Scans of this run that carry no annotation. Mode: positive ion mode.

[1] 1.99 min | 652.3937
634.397	152
594.383	101
593.391	310
592.384	999
575.372	89
574.370	311
546.352	111
545.348	266
435.275	204
255.209	393

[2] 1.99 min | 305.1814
245.164	147
181.103	259
180.102	999
166.088	118
162.090	60
138.090	197
124.074	243
120.080	115
108.080	230
95.083	94

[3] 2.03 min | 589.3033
589.310	999
586.802	213
586.307	127
586.043	83
558.017	119
437.237	84
393.213	132
349.185	111
305.153	103
133.088	83

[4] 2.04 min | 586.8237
558.016	999
481.265	201
437.236	402
393.206	431
349.184	353
305.154	303
261.131	417
243.126	235
217.101	322
133.084	473

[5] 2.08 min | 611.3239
609.323	96
608.820	119
608.328	82
487.265	183
486.259	696
471.267	227
470.263	999
346.182	178
345.179	826
133.084	70

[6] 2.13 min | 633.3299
633.339	999
630.832	148
630.332	141
437.232	101
349.178	99
343.165	117
305.155	87
217.104	81
177.111	90
133.086	110

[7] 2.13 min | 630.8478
481.270	570
437.233	555
393.212	981
349.183	561
305.160	561
261.129	545
177.112	377
155.067	356
133.085	999
89.057	415

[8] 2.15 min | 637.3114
634.341	32
633.837	45
513.240	47
512.240	158
470.259	75
469.259	150
345.174	179
344.173	999
343.165	426
271.144	21

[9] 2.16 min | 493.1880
290.111	111
289.106	221
272.097	136
271.097	999
217.094	176
200.071	128
152.039	150
151.038	680
144.079	630
133.063	294

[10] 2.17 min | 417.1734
295.116	68
294.112	361
248.106	38
234.091	198
200.070	40
189.073	104
188.070	999
146.060	161
130.064	254
107.048	558

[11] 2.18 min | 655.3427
653.351	361
652.845	999
652.342	746
525.286	377
481.263	565
437.237	670
393.208	615
305.159	573
261.130	363
133.085	749

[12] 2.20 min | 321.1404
259.115	162
258.112	999
257.128	164
231.120	118
230.120	346
216.103	493
190.083	464
164.069	112
162.091	119
138.050	140

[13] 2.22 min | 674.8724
481.262	984
437.236	999
393.209	649
349.180	550
305.157	479
261.129	409
236.131	694
217.104	479
177.112	385
133.084	988

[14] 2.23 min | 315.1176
279.103	63
203.072	80
161.060	101
149.060	103
145.063	493
134.067	80
133.064	999
123.043	390
107.048	285
105.068	163

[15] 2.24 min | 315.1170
279.101	88
175.076	89
161.059	123
149.058	147
145.065	423
134.067	130
133.064	999
123.043	425
107.047	202
105.069	241

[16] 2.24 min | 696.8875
525.293	499
481.254	613
437.237	551
393.211	651
349.178	477
305.156	999
243.121	273
239.149	327
133.085	729
89.061	523

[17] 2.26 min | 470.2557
470.262	247
346.184	232
345.180	999
344.173	90
285.158	116
272.146	35
180.103	71
178.086	65
166.086	141
126.089	43

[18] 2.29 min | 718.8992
525.291	337
481.259	999
438.230	227
437.236	517
393.209	559
305.158	535
261.132	237
177.111	332
133.084	655
89.058	338

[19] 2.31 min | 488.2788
474.357	130
437.236	22
197.111	99
196.108	999
184.108	46
179.102	36
178.097	348
168.100	24
128.071	45
110.071	43

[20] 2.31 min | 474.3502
474.357	999
471.260	192
437.239	98
347.190	92
347.126	99
346.185	237
345.176	155
229.048	107
188.073	98
128.073	149

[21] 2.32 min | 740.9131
569.312	511
525.286	883
481.260	787
437.237	999
393.214	670
349.180	421
305.159	419
261.128	430
180.105	612
133.085	887

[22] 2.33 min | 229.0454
229.049	162
185.059	357
184.051	131
158.068	150
157.064	999
155.058	76
139.054	174
131.048	139
129.067	185
128.061	391

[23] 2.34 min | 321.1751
233.164	152
196.095	212
178.085	341
168.101	469
150.090	985
137.079	160
136.075	840
126.089	187
109.085	114
108.079	999

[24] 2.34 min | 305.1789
213.121	27
181.109	79
180.101	999
162.088	54
151.072	27
139.091	30
138.090	143
136.113	36
121.085	91
120.081	123

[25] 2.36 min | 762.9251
762.920	388
569.320	261
525.292	432
481.266	420
393.209	420
349.187	366
305.160	352
177.114	365
133.084	999
95.049	248

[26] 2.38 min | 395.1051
378.106	67
377.100	255
269.045	31
258.047	129
257.044	999
246.050	41
245.044	250
229.052	41
133.063	38
107.047	43

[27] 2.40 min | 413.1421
369.155	31
368.145	299
367.144	999
367.079	24
294.111	78
262.105	32
261.100	129
252.100	21
248.106	46
107.047	121

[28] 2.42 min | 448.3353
432.341	34
431.333	267
430.331	999
412.322	32
383.293	74
274.222	78
273.221	407
256.213	35
255.209	121
161.131	165

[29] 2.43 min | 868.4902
622.026	801
477.175	685
408.201	817
362.199	702
343.077	999
326.179	950
287.048	669
258.086	859
187.108	768
129.102	784

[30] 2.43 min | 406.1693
406.172	134
360.161	53
289.098	107
263.106	45
262.104	172
261.102	999
247.088	35
157.102	34
144.081	109
105.068	35

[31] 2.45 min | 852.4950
850.472	715
437.239	800
430.326	999
295.143	844

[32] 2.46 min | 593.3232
591.313	140
471.264	118
470.263	455
469.252	262
468.249	919
346.179	149
345.179	999
344.171	753
343.165	390
166.084	124

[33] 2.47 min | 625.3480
623.031	313
622.028	999
593.333	91
558.015	52
540.005	147
477.989	63
469.251	53
468.248	172
393.970	38
344.173	77

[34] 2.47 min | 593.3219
593.331	245
591.312	190
470.264	202
469.253	206
468.247	306
466.229	121
346.182	98
345.177	457
344.171	999
343.165	861

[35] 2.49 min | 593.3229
591.316	17
470.260	53
469.254	154
468.248	195
346.178	33
345.175	230
344.172	999
343.164	494
285.159	18
271.144	23

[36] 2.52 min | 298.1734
285.159	999
272.151	317
225.137	313
213.138	430
212.129	275
211.123	369
180.101	279
178.086	257
166.086	501
152.070	303

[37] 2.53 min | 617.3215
617.331	999
493.249	253
492.246	939
470.265	212
367.161	282
327.166	314
315.168	381
202.084	695
190.083	350
148.072	183

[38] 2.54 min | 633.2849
622.029	163
595.353	155
526.221	134
509.211	260
508.213	880
470.264	192
402.144	114
401.136	999
383.131	237
345.180	124

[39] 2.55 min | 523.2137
401.157	82
400.153	261
295.115	156
294.112	999
272.152	107
252.100	57
237.110	49
236.106	374
188.070	88
107.048	320

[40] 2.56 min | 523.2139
401.158	71
400.153	283
295.116	206
294.112	999
272.152	164
252.102	76
237.109	62
236.106	342
188.069	129
107.048	407

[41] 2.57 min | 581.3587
581.367	553
458.291	68
457.290	463
456.285	999
332.203	104
331.201	495
180.098	96
166.086	42
164.107	42
152.105	41

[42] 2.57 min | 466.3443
449.346	97
448.339	107
431.333	349
430.331	999
383.294	95
274.224	237
273.219	547
255.207	117
161.131	270
100.075	78

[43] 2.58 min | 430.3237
430.330	999
273.221	72
255.210	46
161.132	64
159.116	15
156.101	28
140.106	21
129.073	15
128.069	246
100.073	19

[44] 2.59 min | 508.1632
490.156	156
327.098	305
310.089	123
309.086	999
299.105	311
291.076	236
281.091	155
255.076	167
251.079	130
237.069	121

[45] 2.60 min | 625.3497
623.032	312
622.029	999
593.333	79
558.016	50
541.008	40
540.006	139
477.990	62
469.253	39
468.248	115
344.172	47

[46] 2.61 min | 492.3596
475.358	372
474.358	999
427.326	109
415.334	88
414.335	469
396.326	274
317.250	85
299.234	214
255.210	125
146.094	84

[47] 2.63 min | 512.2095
512.216	466
396.131	49
395.139	107
368.150	294
367.142	999
277.115	63
261.104	54
250.121	54
236.106	61
107.047	168

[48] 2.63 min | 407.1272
364.093	38
320.048	66
319.054	34
318.053	216
288.024	250
287.030	180
286.026	999
260.029	64
259.036	26
258.030	153

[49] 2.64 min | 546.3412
529.345	138
528.343	320
511.334	200
510.332	476
493.326	151
492.320	464
337.252	182
157.079	72
156.076	999
110.069	249

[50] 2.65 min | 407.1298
364.090	22
320.051	42
319.056	28
318.052	174
288.023	253
287.029	154
286.026	999
260.028	59
259.034	37
258.031	219

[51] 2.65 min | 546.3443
546.352	758
528.342	323
511.333	143
510.331	478
493.324	109
492.320	428
337.252	171
157.077	95
156.076	999
110.069	267

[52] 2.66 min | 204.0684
201.033	330
200.029	338
195.070	504
194.059	759
189.011	440
175.028	396
168.074	440
167.071	778
166.066	999
139.051	838

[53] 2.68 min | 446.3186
431.334	142
430.330	657
429.320	274
428.315	999
325.154	40
273.221	119
271.206	164
255.211	81
161.131	120
128.069	94

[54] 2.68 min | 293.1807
275.219	181
274.217	999
246.224	114
176.142	169
168.101	183
163.136	163
150.089	100
120.080	133
108.080	382
107.073	80

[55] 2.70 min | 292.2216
275.217	181
274.217	999
247.226	76
246.223	254
190.158	67
176.144	196
163.135	182
120.079	134
108.080	127
107.071	94

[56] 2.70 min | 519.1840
519.190	999
474.191	104
473.185	341
414.149	30
413.144	53
400.147	37
374.184	34
367.139	87
261.102	30
107.048	80

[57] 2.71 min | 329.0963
311.089	112
293.078	63
203.038	113
202.107	73
193.085	99
192.040	64
191.033	999
179.029	70
133.065	175
105.072	65

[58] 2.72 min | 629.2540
507.205	157
506.193	483
417.180	268
401.154	230
400.153	999
342.150	423
311.138	213
294.112	830
236.109	193
107.047	327

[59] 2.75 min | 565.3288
547.326	240
441.262	322
440.254	136
423.248	471
422.242	999
412.261	229
316.171	388
315.169	962
300.180	222
299.176	157

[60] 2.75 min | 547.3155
424.262	45
423.248	201
422.242	586
299.170	200
298.167	999
297.158	410
273.154	74
272.151	257
271.145	85
225.138	56

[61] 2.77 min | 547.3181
424.255	34
423.247	209
422.244	514
299.170	200
298.167	999
297.160	333
273.154	57
272.152	274
271.145	81
225.138	45

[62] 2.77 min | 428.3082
412.317	211
290.101	230
273.222	818
271.205	354
255.211	620
161.132	764
161.096	175
159.115	343
156.101	173
128.069	999

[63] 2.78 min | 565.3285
563.353	101
547.326	225
424.256	225
423.249	701
422.242	999
394.212	132
316.176	118
315.169	579
300.182	235
299.173	109

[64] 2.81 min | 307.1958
247.181	144
183.119	101
182.117	999
180.101	44
165.094	29
164.106	133
136.109	47
126.091	62
123.099	70
122.095	787

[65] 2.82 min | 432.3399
432.346	138
415.339	289
414.336	999
414.272	61
274.225	158
273.222	739
255.209	313
161.132	356
149.096	63
147.116	61

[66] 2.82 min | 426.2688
426.275	233
303.189	31
302.194	189
301.191	999
300.186	79
286.167	35
272.152	42
241.170	38
180.101	39
122.095	46

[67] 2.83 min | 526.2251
526.230	454
480.232	65
444.382	122
426.372	73
368.144	198
367.143	999
250.123	137
177.056	72
121.097	63
107.049	88

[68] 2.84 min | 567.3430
565.360	122
550.344	270
549.342	510
425.262	352
424.257	999
300.183	561
299.177	210
299.132	102
285.160	122
257.166	153

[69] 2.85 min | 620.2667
558.017	326
541.011	82
540.006	999
477.989	363
475.993	197
455.988	162
415.974	131
413.977	126
393.971	205
331.954	97

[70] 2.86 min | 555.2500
553.291	232
553.243	999
537.254	362
509.249	225
496.235	381
482.229	367
446.153	309
374.183	348
213.138	339
180.104	228

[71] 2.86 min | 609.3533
486.287	35
485.281	291
484.281	999
360.199	130
359.195	680
358.192	74
303.172	49
180.102	179
166.085	44
126.091	34

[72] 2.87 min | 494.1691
444.316	202
413.323	434
274.223	999
273.222	690
271.097	219
256.214	243
162.138	222
161.132	290
151.037	186
135.080	213

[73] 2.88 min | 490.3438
443.315	184
412.320	306
383.294	95
274.224	191
273.221	999
255.211	311
161.132	320
149.095	113
147.080	115
135.079	255

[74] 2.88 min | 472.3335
443.317	82
412.323	290
274.224	150
273.220	999
256.210	75
255.212	429
161.132	457
149.095	123
147.079	152
135.078	322

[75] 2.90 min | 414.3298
398.343	536
273.223	999
255.209	630
161.132	806
147.116	405
147.083	432
140.106	258
137.058	364
124.108	355
112.073	805

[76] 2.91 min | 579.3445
547.328	200
454.185	234
437.179	185
436.174	640
425.255	190
424.258	587
423.250	999
422.243	923
300.178	185
299.173	259

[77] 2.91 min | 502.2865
499.175	78
383.352	326
382.348	999
382.294	90
377.144	78
345.142	212
315.112	77
181.106	81
180.108	85
137.054	109

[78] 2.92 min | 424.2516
302.195	127
301.188	550
300.183	999
299.176	218
285.159	385
279.073	77
256.123	102
226.142	119
225.133	149
130.066	65

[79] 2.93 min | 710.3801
708.430	212
708.394	179
586.314	313
585.304	999
583.351	174
461.226	105
460.221	197
459.212	139
293.129	371
180.102	125

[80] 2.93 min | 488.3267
428.313	639
410.306	251
381.276	242
273.221	668
271.204	999
253.196	174
165.089	175
161.131	236
159.120	174
149.094	188

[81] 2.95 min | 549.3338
427.279	222
426.274	824
425.263	277
424.259	999
302.194	171
301.191	956
300.181	148
299.175	227
166.085	62
136.111	33

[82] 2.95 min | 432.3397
416.343	43
415.339	273
414.336	999
396.327	14
273.221	55
255.211	35
161.132	50
124.110	17
112.074	180
84.079	11

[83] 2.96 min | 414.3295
398.339	208
396.322	72
273.220	207
255.209	291
161.132	297
147.116	133
140.105	74
113.079	83
112.074	999
84.080	73

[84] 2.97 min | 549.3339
427.276	13
426.272	70
425.266	193
424.259	135
302.190	23
301.187	210
300.183	999
299.175	495
285.160	14
227.154	16

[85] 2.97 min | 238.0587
206.039	183
178.041	474
170.058	242
165.008	451
143.071	999
142.063	763
139.011	189
137.014	940
115.053	247
102.045	478

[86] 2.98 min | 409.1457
334.084	538
294.089	319
260.048	255
238.063	596
220.052	724
208.060	925
208.037	289
206.036	999
170.059	419
165.010	299

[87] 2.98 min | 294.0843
222.050	206
221.056	156
220.052	887
192.057	162
185.084	186
184.077	176
177.008	108
156.081	137
151.012	212
149.015	999

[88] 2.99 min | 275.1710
241.169	999
240.162	325
239.153	344
227.152	492
226.145	797
225.139	771
212.130	229
211.122	318
198.114	376
136.075	282

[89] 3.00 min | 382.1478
252.110	25
251.115	62
250.111	459
195.050	19
194.050	235
184.047	68
183.051	83
182.049	999
165.029	16
134.046	24

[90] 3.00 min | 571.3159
571.324	335
467.235	286
466.234	889
446.241	277
323.174	357
322.163	356
321.156	407
300.182	999
299.176	542
299.140	388

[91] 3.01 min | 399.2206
293.184	132
274.141	203
168.101	999
151.979	91
150.091	203
133.969	306
126.090	95
115.959	150
108.080	328
107.047	486

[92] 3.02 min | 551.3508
551.358	166
549.342	181
427.277	85
426.274	327
425.266	158
424.259	98
302.191	48
301.187	338
300.182	999
299.175	472

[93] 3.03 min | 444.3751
428.317	999
309.068	161
301.156	248
273.217	304
273.191	176
271.205	414
255.211	255
161.131	146
159.119	222
137.058	162

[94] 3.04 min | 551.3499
549.344	31
428.282	37
427.278	290
426.275	999
425.264	28
302.193	112
301.190	593
300.182	198
299.175	85
126.090	21

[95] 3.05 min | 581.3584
550.345	177
549.345	410
547.328	141
425.263	406
424.258	999
423.250	499
422.243	630
301.183	142
300.183	624
299.175	290

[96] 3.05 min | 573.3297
466.230	239
449.260	339
448.256	999
324.176	283
323.174	825
202.086	172
182.077	139
180.100	159
148.071	274
112.074	143

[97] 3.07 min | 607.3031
589.304	77
480.130	60
465.226	145
464.219	215
316.053	237
315.050	999
301.155	70
293.185	73
180.101	76
168.101	142

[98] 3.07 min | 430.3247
414.337	480
412.321	209
384.296	122
383.294	408
274.226	149
273.222	999
256.216	115
255.210	284
165.089	122
161.131	279

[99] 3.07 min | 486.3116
472.342	149
430.332	999
412.320	340
383.294	321
273.221	548
255.211	202
178.122	58
165.090	52
161.132	195
121.064	51

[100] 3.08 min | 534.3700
516.368	141
475.361	317
474.358	999
457.348	95
456.347	306
427.320	264
317.248	232
300.241	98
299.236	372
281.226	146

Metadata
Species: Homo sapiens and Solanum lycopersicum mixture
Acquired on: maXis
Material: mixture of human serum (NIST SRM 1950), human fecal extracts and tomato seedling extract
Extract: 70/30 methanol/water, SPE Oasis HLB
Serum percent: 0
Title: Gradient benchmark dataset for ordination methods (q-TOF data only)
